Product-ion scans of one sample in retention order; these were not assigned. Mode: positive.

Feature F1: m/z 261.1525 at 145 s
{"productMz": [244.1219, 198.1167, 188.0771, 170.1227, 158.0965, 146.0661, 144.0860, 142.0552, 132.1081, 130.0569, 120.0857, 86.1032, 84.0878, 84.0508], "ab": [14, 40, 13, 15, 9, 22, 14, 14, 33, 38, 14, 96, 15, 100]}

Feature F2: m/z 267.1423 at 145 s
{"productMz": [221.1718, 166.0909, 152.0787, 146.0654, 136.0838, 132.0537, 130.0923, 121.0875, 120.0866, 110.0753, 91.0610, 86.1035, 84.0882, 74.0666], "ab": [7, 13, 6, 7, 7, 6, 7, 7, 100, 7, 9, 8, 15, 16]}

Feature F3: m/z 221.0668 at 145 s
{"productMz": [221.0661, 187.0980, 186.0942, 185.0878, 170.0753, 169.0691, 160.0846, 159.0854, 109.0779, 108.0736, 107.0659], "ab": [26, 11, 100, 80, 8, 9, 5, 8, 9, 66, 37]}

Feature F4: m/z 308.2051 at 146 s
{"productMz": [266.1896, 264.2116, 262.1960, 221.1697, 220.1884, 152.0622, 150.0827, 137.1129, 136.0673, 129.1092, 120.0863, 110.0762, 84.0879, 84.0515], "ab": [54, 81, 17, 38, 13, 16, 13, 100, 20, 11, 11, 10, 27, 10]}

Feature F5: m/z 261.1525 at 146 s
{"productMz": [244.1229, 198.1172, 189.1253, 170.1225, 146.0643, 144.0852, 142.0556, 132.1072, 130.0565, 120.0864, 118.0705, 86.1034, 84.0873, 84.0507], "ab": [12, 33, 10, 10, 18, 9, 16, 49, 39, 12, 10, 100, 16, 99]}

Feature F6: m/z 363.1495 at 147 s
{"productMz": [305.1004, 304.0966, 279.1284, 278.1176, 276.0956, 261.1119, 260.1077, 176.0746, 167.1115, 150.0602, 110.0774, 86.1015, 86.0418], "ab": [15, 100, 5, 42, 4, 8, 30, 5, 9, 6, 7, 6, 15]}

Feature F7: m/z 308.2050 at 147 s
{"productMz": [308.2009, 266.1919, 264.2123, 262.1939, 222.2028, 221.1703, 220.1852, 150.0838, 138.1158, 137.1128, 136.0677, 130.0927, 120.0871, 84.0883], "ab": [100, 22, 37, 10, 5, 21, 7, 16, 8, 59, 10, 6, 8, 9]}

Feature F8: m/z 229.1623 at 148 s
{"productMz": [182.1189, 175.1262, 156.0815, 138.0972, 130.0925, 129.1050, 118.9470, 117.0790, 116.0755, 110.0771, 86.1028, 84.0873, 70.0728, 69.0776], "ab": [5, 8, 5, 8, 7, 6, 5, 7, 100, 9, 64, 14, 34, 10]}

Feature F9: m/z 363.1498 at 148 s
{"productMz": [305.0992, 304.0969, 278.1180, 260.1075, 233.0977, 232.1122, 167.1129, 111.0605, 86.0413], "ab": [9, 100, 42, 35, 4, 6, 6, 5, 11]}

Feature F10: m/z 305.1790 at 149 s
{"productMz": [266.1906, 264.2111, 259.1691, 221.1702, 146.0868, 137.1128, 132.1067, 130.0922, 128.0767, 126.0974, 101.0826, 100.0816, 86.1026, 84.0869], "ab": [14, 21, 9, 15, 36, 34, 10, 10, 8, 13, 6, 100, 8, 9]}

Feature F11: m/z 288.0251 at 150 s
{"productMz": [242.0159, 169.1033, 163.0617, 162.0600, 152.0632, 148.0467, 147.1184, 141.1058, 136.0673, 130.0916, 129.1091, 95.0587, 86.1014, 84.0875], "ab": [26, 6, 6, 100, 5, 5, 7, 5, 7, 8, 9, 5, 7, 11]}

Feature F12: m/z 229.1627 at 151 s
{"productMz": [182.1236, 117.0787, 116.0762, 110.0761, 107.0555, 87.1075, 86.1027, 84.0866, 70.0721], "ab": [8, 4, 100, 9, 4, 6, 52, 13, 28]}

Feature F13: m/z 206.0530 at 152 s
{"productMz": [179.0584, 178.0553, 162.0609, 160.0449, 148.0447, 133.0533, 132.0498, 118.0709], "ab": [8, 100, 7, 18, 7, 5, 80, 6]}

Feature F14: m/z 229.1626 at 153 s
{"productMz": [185.0761, 130.0913, 117.0788, 116.0761, 86.1028, 84.0877, 72.0885, 70.0723, 69.0770], "ab": [5, 5, 5, 100, 64, 9, 5, 43, 7]}

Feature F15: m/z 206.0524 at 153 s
{"productMz": [206.0501, 179.0592, 178.0549, 162.0603, 160.0451, 148.0441, 133.0519, 132.0500], "ab": [5, 7, 100, 4, 22, 7, 6, 82]}

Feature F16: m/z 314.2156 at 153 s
{"productMz": [314.2113, 270.2221, 269.2037, 268.2052, 169.1386, 156.0820, 153.0715, 147.1192, 129.1096, 116.0766, 111.0814, 110.0777, 95.0652, 84.0879], "ab": [60, 7, 7, 44, 10, 39, 6, 7, 6, 6, 10, 100, 8, 7]}

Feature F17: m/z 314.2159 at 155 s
{"productMz": [314.2123, 269.2047, 268.2068, 169.1377, 156.0821, 153.0709, 130.0920, 112.0919, 111.0791, 110.0769, 95.0671, 84.0878, 83.0669, 70.0721], "ab": [51, 5, 42, 6, 31, 9, 6, 5, 7, 100, 8, 6, 5, 6]}

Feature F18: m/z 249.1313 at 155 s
{"productMz": [232.1018, 214.0908, 196.0788, 172.0800, 169.0925, 168.0864, 158.1026, 156.0862, 154.0705, 144.0858, 143.0792, 137.0677, 132.0863, 84.0886], "ab": [20, 30, 24, 66, 29, 64, 67, 42, 22, 100, 36, 22, 21, 23]}

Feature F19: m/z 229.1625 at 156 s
{"productMz": [163.0805, 149.0659, 130.0933, 123.0491, 121.0704, 117.0808, 116.0763, 110.0780, 107.0559, 86.1030, 84.0862, 72.0877, 70.0719], "ab": [6, 24, 4, 11, 4, 4, 100, 6, 5, 59, 6, 30, 40]}

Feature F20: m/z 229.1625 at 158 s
{"productMz": [163.0807, 149.0651, 123.0495, 121.0699, 117.0798, 116.0762, 86.1030, 84.0869, 72.0876, 70.0726], "ab": [5, 18, 12, 4, 5, 100, 49, 4, 33, 31]}

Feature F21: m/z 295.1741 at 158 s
{"productMz": [295.1761, 207.1274, 206.1203, 182.0847, 165.0592, 147.1187, 137.0658, 136.0813, 130.0904, 129.1067, 123.0499, 107.0535, 86.1030, 84.0877], "ab": [17, 16, 60, 14, 31, 22, 22, 57, 26, 17, 15, 36, 100, 25]}

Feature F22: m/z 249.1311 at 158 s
{"productMz": [232.1010, 230.1081, 217.1006, 215.0846, 214.0891, 202.0782, 196.0812, 172.0805, 168.0850, 158.1013, 156.0855, 144.0864, 143.0784, 130.0709], "ab": [20, 55, 34, 37, 29, 21, 35, 65, 62, 68, 45, 100, 16, 16]}

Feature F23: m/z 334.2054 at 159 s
{"productMz": [233.1536, 197.1325, 175.1139, 173.0972, 157.1027, 155.0890, 136.0810, 132.1073, 130.0915, 112.0824, 102.0603, 86.1031, 84.0513, 74.0670], "ab": [17, 21, 35, 28, 12, 14, 17, 23, 100, 16, 52, 21, 14, 12]}

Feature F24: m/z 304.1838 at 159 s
{"productMz": [304.1797, 264.2107, 245.1061, 227.0960, 144.1069, 143.0759, 137.1125, 126.0692, 125.0653, 115.0811, 100.0817, 97.0707, 85.0350, 69.0776], "ab": [41, 6, 11, 20, 17, 35, 13, 5, 100, 25, 15, 20, 67, 6]}

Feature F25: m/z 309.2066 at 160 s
{"productMz": [309.2037, 267.1945, 266.1905, 265.2144, 264.2110, 262.1959, 222.2003, 222.1732, 221.1700, 220.1849, 205.1751, 138.1158, 137.1127, 86.1028], "ab": [32, 6, 38, 13, 65, 14, 6, 7, 43, 11, 6, 9, 100, 6]}

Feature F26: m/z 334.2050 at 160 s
{"productMz": [233.1575, 175.1129, 173.0954, 157.1031, 147.1192, 136.0820, 132.1082, 130.0917, 112.0808, 110.0773, 102.0607, 86.1023, 84.0513, 74.0672], "ab": [12, 36, 15, 14, 12, 22, 21, 100, 15, 17, 20, 55, 14, 12]}

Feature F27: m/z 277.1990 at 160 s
{"productMz": [277.1950, 207.1261, 206.1225, 156.0842, 149.0651, 144.0864, 136.0810, 107.0549], "ab": [13, 12, 100, 5, 10, 5, 5, 54]}

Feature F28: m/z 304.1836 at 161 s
{"productMz": [304.1802, 245.1055, 227.0953, 144.1078, 143.0756, 137.1127, 125.0655, 115.0811, 110.0766, 100.0818, 97.0710, 86.1025, 85.0349, 84.0875], "ab": [48, 12, 24, 24, 36, 21, 100, 32, 11, 39, 37, 10, 83, 20]}

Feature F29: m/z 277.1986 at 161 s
{"productMz": [277.1946, 207.1266, 206.1224, 186.0967, 184.0793, 175.1273, 168.0853, 156.0858, 149.0650, 144.0863, 136.0815, 110.0782, 107.0550, 84.0877], "ab": [12, 12, 100, 10, 5, 10, 7, 6, 7, 7, 6, 7, 55, 6]}

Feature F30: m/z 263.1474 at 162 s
{"productMz": [197.0442, 189.0798, 188.0761, 171.0670, 170.0648, 145.0835, 142.0715, 136.0801, 120.0870, 115.0600, 110.0767, 107.0554, 84.0863, 70.0724], "ab": [6, 6, 24, 12, 100, 7, 23, 7, 17, 7, 7, 9, 11, 22]}

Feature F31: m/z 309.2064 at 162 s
{"productMz": [309.2035, 267.1931, 266.1906, 264.2123, 262.1960, 222.2011, 221.1703, 140.0762, 138.1152, 137.1127, 130.0918, 129.1087, 86.1027, 84.0871], "ab": [36, 10, 36, 59, 17, 10, 33, 34, 15, 100, 20, 10, 16, 25]}

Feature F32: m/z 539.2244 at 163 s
{"productMz": [375.2141, 328.1530, 324.1248, 227.1060, 213.1266, 204.0919, 199.1118, 181.0604, 144.0732, 138.0600, 136.0815, 126.0607, 84.0496, 70.0725], "ab": [23, 14, 24, 34, 12, 43, 20, 12, 15, 33, 15, 100, 16, 15]}

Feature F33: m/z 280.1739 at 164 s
{"productMz": [280.1712, 238.1594, 194.1712, 193.1385, 175.1288, 164.0984, 147.1175, 137.0651, 136.0818, 121.0815, 120.0870, 109.0809, 86.1023, 84.0877], "ab": [38, 29, 21, 100, 62, 90, 19, 33, 33, 21, 18, 21, 26, 38]}

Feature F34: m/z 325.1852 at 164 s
{"productMz": [282.1850, 213.1266, 201.1294, 162.0591, 155.1238, 144.0864, 142.0919, 137.0646, 136.0828, 130.0919, 123.0971, 110.0767, 86.1022, 84.0869], "ab": [40, 27, 41, 13, 39, 34, 17, 38, 16, 27, 100, 31, 19, 25]}

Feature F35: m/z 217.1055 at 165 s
{"productMz": [155.0655, 145.0892, 144.0861, 143.0789, 130.0695, 120.0876, 118.0733, 107.0546, 103.0619, 91.0608], "ab": [5, 8, 100, 14, 5, 10, 4, 4, 5, 5]}

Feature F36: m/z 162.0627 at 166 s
{"productMz": [162.0605, 145.0539, 144.0498, 134.0657, 133.0582, 117.0607, 116.0554, 107.0549, 106.0711, 105.0502, 89.0451], "ab": [55, 6, 60, 33, 10, 13, 100, 12, 6, 4, 35]}

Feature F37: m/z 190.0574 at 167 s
{"productMz": [163.0639, 162.0605, 148.0442, 144.0502, 134.0657, 116.0553, 92.0557, 89.0444], "ab": [7, 100, 15, 56, 36, 44, 6, 10]}

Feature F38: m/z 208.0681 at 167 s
{"productMz": [163.0635, 162.0605, 148.0448, 144.0501, 134.0656, 116.0553], "ab": [7, 100, 8, 27, 18, 13]}

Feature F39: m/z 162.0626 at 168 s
{"productMz": [162.0603, 145.0536, 144.0507, 134.0655, 133.0579, 117.0602, 116.0553, 107.0551, 106.0707, 105.0501, 89.0450], "ab": [48, 6, 63, 39, 7, 11, 100, 13, 7, 5, 37]}

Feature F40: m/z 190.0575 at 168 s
{"productMz": [163.0637, 162.0603, 148.0445, 145.0525, 144.0502, 134.0655, 117.0596, 116.0552, 107.0555, 106.0709, 92.0561, 89.0445], "ab": [9, 100, 15, 6, 68, 41, 4, 54, 4, 5, 11, 10]}

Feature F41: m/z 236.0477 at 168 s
{"productMz": [228.0612, 220.0340, 210.0482, 208.0098, 192.0401, 190.0558, 163.0630, 162.0602, 146.0670, 144.0500, 134.0653, 133.0596, 120.0874, 116.0551], "ab": [10, 9, 10, 7, 11, 7, 9, 100, 6, 14, 21, 9, 7, 12]}

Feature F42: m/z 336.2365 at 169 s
{"productMz": [336.2319, 207.1251, 206.1224, 149.0653, 114.0972, 107.0552], "ab": [17, 11, 100, 8, 4, 26]}

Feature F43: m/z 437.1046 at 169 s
{"productMz": [282.0329, 264.0218, 231.0502, 230.0470, 162.0602], "ab": [10, 5, 11, 100, 19]}

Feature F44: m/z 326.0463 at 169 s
{"productMz": [308.0312, 295.0229, 279.9995, 279.0274, 265.0112, 264.0059, 262.0406, 261.0352, 260.0276, 246.0489, 234.0449, 233.0408, 232.0341, 162.0600], "ab": [51, 40, 86, 19, 23, 22, 16, 65, 35, 67, 14, 100, 28, 25]}

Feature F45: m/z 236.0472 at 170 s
{"productMz": [228.0590, 220.0335, 217.9955, 210.0498, 208.0334, 208.0087, 202.0216, 163.0627, 162.0602, 148.0457, 144.0500, 134.0666, 116.0553, 107.0553], "ab": [9, 9, 7, 13, 7, 8, 10, 13, 100, 8, 20, 13, 17, 7]}

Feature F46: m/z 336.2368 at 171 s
{"productMz": [336.2322, 207.1256, 206.1223, 171.1541, 149.0654, 114.0969, 107.0551, 100.0817], "ab": [18, 12, 100, 5, 9, 5, 30, 8]}

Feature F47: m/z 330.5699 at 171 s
{"productMz": [282.0324, 264.0226, 256.0536, 254.0382, 246.0119, 238.0427, 228.0590, 220.0330, 210.0496, 202.0220, 190.0553, 163.0636, 162.0603, 144.0505], "ab": [36, 16, 12, 6, 6, 14, 6, 10, 8, 8, 6, 9, 100, 6]}

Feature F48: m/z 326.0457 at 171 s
{"productMz": [326.0412, 308.0321, 295.0250, 279.9996, 265.0121, 264.0042, 261.0358, 260.0283, 246.0483, 233.0390, 232.0328, 162.0609, 137.0659, 110.0775], "ab": [52, 59, 60, 97, 32, 37, 58, 35, 62, 100, 34, 71, 22, 22]}

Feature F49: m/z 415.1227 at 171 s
{"productMz": [209.0685, 208.0651, 190.0549, 163.0635, 162.0604], "ab": [4, 36, 22, 10, 100]}

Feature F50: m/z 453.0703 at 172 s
{"productMz": [453.0636, 300.0397, 282.0339, 264.0240, 256.0549, 246.0152, 245.1904, 208.0665, 190.0565, 173.0990, 162.0611, 156.0802, 136.0808, 86.1032], "ab": [14, 21, 88, 34, 17, 16, 32, 30, 17, 14, 100, 22, 15, 31]}

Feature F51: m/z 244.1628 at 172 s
{"productMz": [238.0419, 220.0319, 210.0492, 192.0368, 162.0606, 144.0503, 130.0924, 123.1227, 110.0779, 109.1060, 86.1026, 85.0345, 84.0876, 81.0759], "ab": [12, 16, 17, 10, 54, 12, 20, 100, 11, 12, 45, 18, 20, 27]}

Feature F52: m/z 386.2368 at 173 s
{"productMz": [386.2320, 384.2527, 384.2148, 342.2386, 341.2289, 340.2271, 338.2114, 229.1598, 162.0609, 156.0825, 112.0921, 111.0805, 110.0768, 95.0668], "ab": [100, 5, 5, 5, 8, 40, 3, 3, 3, 33, 5, 3, 50, 5]}

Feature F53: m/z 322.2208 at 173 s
{"productMz": [322.2165, 320.1997, 280.2057, 280.1713, 279.2293, 278.2267, 276.2123, 236.2167, 235.1851, 234.1996, 206.1222, 162.0596, 152.1326, 151.1288], "ab": [100, 4, 20, 5, 9, 47, 12, 6, 22, 6, 5, 5, 5, 45]}

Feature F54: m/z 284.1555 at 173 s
{"productMz": [260.1085, 215.1090, 214.1017, 191.0770, 186.1066, 171.0953, 162.0618, 159.0965, 156.0743, 142.1279, 134.1020, 130.0719, 110.0771, 84.0880], "ab": [18, 20, 100, 20, 26, 25, 26, 35, 41, 39, 59, 22, 23, 39]}

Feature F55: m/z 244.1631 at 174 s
{"productMz": [238.0455, 228.0574, 162.0590, 130.0918, 123.1227, 110.0762, 109.1069, 95.0916, 86.1031, 85.0357, 84.0877, 81.0771, 72.0883, 70.0733], "ab": [12, 8, 20, 10, 100, 9, 11, 13, 60, 9, 12, 30, 9, 9]}

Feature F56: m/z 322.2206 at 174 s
{"productMz": [322.2169, 320.2005, 280.2058, 280.1732, 279.2302, 278.2271, 278.1382, 276.2108, 236.2157, 235.1842, 234.2009, 219.1904, 152.1320, 151.1285], "ab": [100, 5, 20, 5, 8, 45, 4, 13, 5, 21, 6, 3, 5, 41]}

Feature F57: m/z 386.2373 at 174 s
{"productMz": [384.2516, 384.2159, 342.2404, 341.2270, 340.2272, 338.2105, 229.1606, 162.0593, 156.0820, 136.0815, 130.0900, 120.0881, 110.0774, 70.0718], "ab": [24, 33, 12, 13, 58, 25, 9, 9, 42, 10, 12, 10, 100, 12]}

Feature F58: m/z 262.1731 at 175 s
{"productMz": [177.0609, 170.0658, 145.0343, 136.0828, 123.1225, 121.0915, 120.0866, 116.0765, 110.0759, 109.1062, 103.0616, 91.0616, 84.0878, 81.0772], "ab": [10, 14, 11, 5, 100, 9, 81, 21, 8, 12, 6, 7, 6, 19]}

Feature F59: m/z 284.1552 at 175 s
{"productMz": [260.1043, 242.0949, 215.1053, 214.1028, 186.1085, 185.1009, 171.0975, 159.0971, 156.0730, 136.0810, 134.1008, 124.0437, 110.0763, 84.0875], "ab": [24, 17, 19, 100, 21, 15, 22, 45, 23, 15, 16, 16, 24, 33]}

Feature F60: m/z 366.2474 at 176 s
{"productMz": [366.2420, 349.2137, 250.1486, 237.1354, 236.1325, 179.0749, 171.1537, 138.0698, 137.0654, 120.0864, 110.0767, 100.0825], "ab": [40, 6, 6, 11, 100, 6, 4, 5, 45, 7, 11, 10]}

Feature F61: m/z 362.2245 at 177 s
{"productMz": [362.2210, 239.1332, 236.1336, 204.0934, 183.1084, 165.0954, 155.1127, 144.1063, 139.0820, 137.1018, 137.0650, 120.0870, 95.0919, 85.0346], "ab": [100, 57, 21, 15, 14, 50, 21, 15, 27, 55, 18, 22, 41, 43]}

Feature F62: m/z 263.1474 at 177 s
{"productMz": [121.0893, 120.0865, 116.0763, 103.0602, 70.0723], "ab": [7, 100, 24, 12, 6]}

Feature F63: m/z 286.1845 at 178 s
{"productMz": [260.1080, 217.1101, 215.1047, 214.1020, 186.1063, 171.0944, 159.0973, 156.0755, 143.1236, 129.1083, 128.1130, 116.0767, 86.1032, 70.0726], "ab": [35, 35, 23, 100, 32, 27, 35, 31, 82, 28, 25, 88, 72, 23]}

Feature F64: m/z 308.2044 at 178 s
{"productMz": [308.2014, 266.1891, 264.2117, 221.1694, 221.0493, 220.1864, 205.1772, 175.1270, 146.0335, 137.1129, 130.0930, 110.0773, 86.1018, 84.0871], "ab": [100, 29, 54, 27, 20, 25, 23, 23, 18, 19, 17, 25, 16, 17]}

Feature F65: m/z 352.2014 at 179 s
{"productMz": [350.2114, 239.1087, 201.1267, 187.1489, 182.0858, 165.0602, 156.1077, 143.1222, 136.0808, 130.0912, 129.1085, 110.0764, 86.1028, 84.0875], "ab": [32, 25, 42, 39, 36, 41, 38, 45, 57, 28, 56, 33, 100, 45]}

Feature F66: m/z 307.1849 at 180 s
{"productMz": [307.1809, 221.0496, 203.0394, 175.1259, 170.0995, 156.0833, 146.0329, 137.0653, 136.1167, 112.0932, 110.0765, 86.1029, 84.0877, 70.0724], "ab": [18, 18, 14, 15, 14, 8, 18, 22, 13, 56, 26, 11, 14, 100]}

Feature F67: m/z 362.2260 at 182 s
{"productMz": [362.2213, 239.1325, 229.1116, 201.1181, 183.1067, 166.0999, 165.0965, 155.1121, 144.1074, 139.0808, 137.1019, 109.1073, 95.0918, 85.0349], "ab": [100, 66, 9, 10, 20, 8, 78, 23, 19, 27, 56, 22, 56, 46]}

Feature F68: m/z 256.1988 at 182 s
{"productMz": [256.1954, 239.1886, 238.1850, 221.1769, 220.1749, 192.1812, 124.1179, 108.0874, 96.0879], "ab": [100, 10, 60, 4, 40, 3, 2, 3, 4]}

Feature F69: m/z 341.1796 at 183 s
{"productMz": [341.1746, 298.1511, 297.1483, 251.1443, 170.1223, 166.0552, 162.0613, 148.0447, 138.0602, 126.0606, 122.0659, 109.0549, 108.0503, 86.1034], "ab": [73, 13, 99, 29, 13, 95, 13, 9, 49, 71, 34, 10, 100, 18]}

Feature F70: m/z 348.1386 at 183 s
{"productMz": [348.1342, 331.1277, 330.1237, 329.1169, 248.1429, 245.1168, 244.1128, 216.1189, 206.1221, 133.0551, 132.0500, 120.0864, 105.0625, 86.1024], "ab": [92, 14, 100, 6, 9, 7, 36, 7, 20, 8, 53, 6, 10, 7]}

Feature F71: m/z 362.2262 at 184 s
{"productMz": [362.2210, 239.1325, 229.1110, 201.1172, 183.1069, 165.0965, 155.1124, 147.0869, 144.1073, 139.0810, 137.1015, 109.1069, 95.0917, 85.0349], "ab": [100, 69, 9, 9, 19, 83, 23, 7, 21, 33, 66, 28, 68, 54]}

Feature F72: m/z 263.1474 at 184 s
{"productMz": [130.0712, 121.0905, 120.0864, 116.0767, 103.0604, 70.0730], "ab": [4, 7, 100, 24, 11, 5]}

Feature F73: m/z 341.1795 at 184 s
{"productMz": [322.1436, 297.1487, 251.1446, 170.1206, 166.0550, 163.0639, 162.0599, 138.0603, 126.0602, 122.0658, 110.0768, 108.0500, 86.1024, 84.0879], "ab": [12, 60, 18, 8, 66, 8, 100, 26, 45, 21, 14, 81, 22, 11]}

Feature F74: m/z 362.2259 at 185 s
{"productMz": [362.2206, 316.2155, 240.1359, 239.1318, 229.1133, 183.1069, 165.0964, 155.1123, 144.1069, 139.0806, 137.1019, 109.1069, 95.0919, 85.0350], "ab": [74, 43, 9, 45, 10, 15, 56, 25, 24, 29, 51, 100, 48, 62]}

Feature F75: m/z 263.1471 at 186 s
{"productMz": [121.0898, 120.0864, 116.0763, 103.0606, 70.0722], "ab": [8, 100, 23, 13, 4]}

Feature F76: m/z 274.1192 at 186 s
{"productMz": [246.0541, 228.0434, 216.1647, 202.0669, 179.0752, 151.0803, 137.0649, 133.0700, 119.0554, 110.0748, 109.0713, 105.0754, 91.0610, 86.1042], "ab": [21, 20, 8, 20, 10, 33, 21, 44, 13, 8, 22, 100, 48, 13]}

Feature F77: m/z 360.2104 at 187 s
{"productMz": [317.2188, 316.2159, 239.1331, 165.0965, 155.1118, 144.1065, 139.0805, 137.1017, 125.0655, 110.1107, 109.1066, 95.0918, 86.1028, 85.0349], "ab": [6, 51, 10, 15, 23, 12, 7, 18, 6, 12, 100, 12, 8, 33]}

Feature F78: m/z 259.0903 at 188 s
{"productMz": [259.0869, 233.0795, 232.0771, 216.0832, 215.0657, 214.0654, 189.0901, 188.0869, 170.0762, 158.0768, 133.0810, 120.0865, 116.0764, 84.0866], "ab": [100, 8, 96, 13, 14, 90, 8, 97, 24, 11, 7, 31, 7, 7]}

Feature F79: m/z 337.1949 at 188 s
{"productMz": [335.2139, 322.1430, 292.2429, 290.2121, 289.2062, 274.1953, 234.1280, 206.1232, 188.0872, 144.1064, 120.0854, 86.1032, 84.0879, 70.0720], "ab": [29, 26, 22, 17, 100, 22, 20, 11, 14, 14, 18, 16, 10, 17]}

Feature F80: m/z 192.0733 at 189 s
{"productMz": [147.0689, 146.0655, 132.0499, 129.0556, 128.0551, 118.0708], "ab": [7, 100, 18, 4, 50, 6]}

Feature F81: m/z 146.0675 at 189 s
{"productMz": [146.0654, 130.0481, 129.0519, 128.0552, 118.0712, 117.0625, 105.0503, 101.0439, 95.0557, 91.0602], "ab": [36, 5, 36, 100, 5, 10, 7, 5, 4, 14]}

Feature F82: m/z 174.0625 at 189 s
{"productMz": [147.0678, 146.0654, 132.0499, 129.0538, 128.0551, 118.0719, 117.0630, 104.0552, 91.0601], "ab": [8, 68, 33, 14, 100, 9, 6, 13, 6]}

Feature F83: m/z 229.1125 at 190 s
{"productMz": [222.0496, 220.0340, 209.0717, 204.0360, 202.0218, 186.0271, 184.0114, 183.0976, 154.0700, 146.0659, 143.0871, 128.0557, 120.0862, 91.0591], "ab": [8, 46, 6, 7, 40, 5, 15, 20, 5, 100, 5, 28, 13, 6]}

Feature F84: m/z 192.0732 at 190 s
{"productMz": [147.0690, 146.0656, 132.0501, 129.0556, 128.0552, 118.0708], "ab": [7, 100, 20, 5, 50, 6]}

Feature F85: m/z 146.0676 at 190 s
{"productMz": [146.0657, 130.0479, 129.0523, 128.0551, 118.0701, 117.0630, 105.0507, 91.0608], "ab": [36, 5, 33, 100, 6, 9, 8, 18]}

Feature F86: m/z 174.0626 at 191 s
{"productMz": [147.0706, 146.0656, 132.0502, 129.0523, 128.0552, 118.0712, 117.0628, 104.0550, 91.0607], "ab": [6, 85, 47, 15, 100, 10, 4, 10, 9]}

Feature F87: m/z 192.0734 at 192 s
{"productMz": [147.0686, 146.0656, 132.0499, 129.0561, 128.0551, 118.0706], "ab": [7, 100, 20, 5, 53, 6]}

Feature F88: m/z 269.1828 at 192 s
{"productMz": [179.1121, 175.1221, 173.1388, 147.1223, 145.1073, 135.0858, 133.1069, 120.0867, 119.0922, 109.1071, 107.0924, 105.0758, 95.0914, 93.0760], "ab": [45, 28, 24, 33, 29, 37, 65, 100, 32, 26, 40, 35, 27, 26]}

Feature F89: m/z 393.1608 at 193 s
{"productMz": [301.1155, 300.1131, 279.1382, 246.1035, 241.1445, 241.0966, 240.0924, 230.1070, 217.0950, 216.0926, 136.0816, 110.0768, 86.1033, 70.0726], "ab": [8, 66, 23, 20, 9, 12, 44, 17, 10, 100, 15, 8, 20, 12]}

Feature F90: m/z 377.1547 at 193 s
{"productMz": [377.1494, 359.1384, 244.0945, 243.0920, 216.0816, 200.0863, 198.0719, 172.0922], "ab": [33, 6, 13, 100, 12, 6, 4, 17]}

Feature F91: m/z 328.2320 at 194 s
{"productMz": [208.0329, 185.1707, 182.0545, 169.1385, 165.0277, 136.0804, 134.0527, 130.0929, 120.0870, 110.0761, 86.1026, 84.0880, 72.0870, 70.0720], "ab": [83, 27, 100, 51, 13, 19, 16, 16, 21, 13, 56, 24, 15, 27]}

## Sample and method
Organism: Mus musculus
MS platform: impact
Method: LC-MS C18 positive ESI, maXis Impact
Treatment: Trypanosoma cruzi infection (CL+Luc)
Infection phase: pre
Material: feces
Extract: 50% methanol
Latitude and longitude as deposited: 32.84 N, 117.26 W
Health: Chagas disease (infected)
Time: day 0 post-infection
Keywords: Chagas, fecal, Trypanosoma cruzi
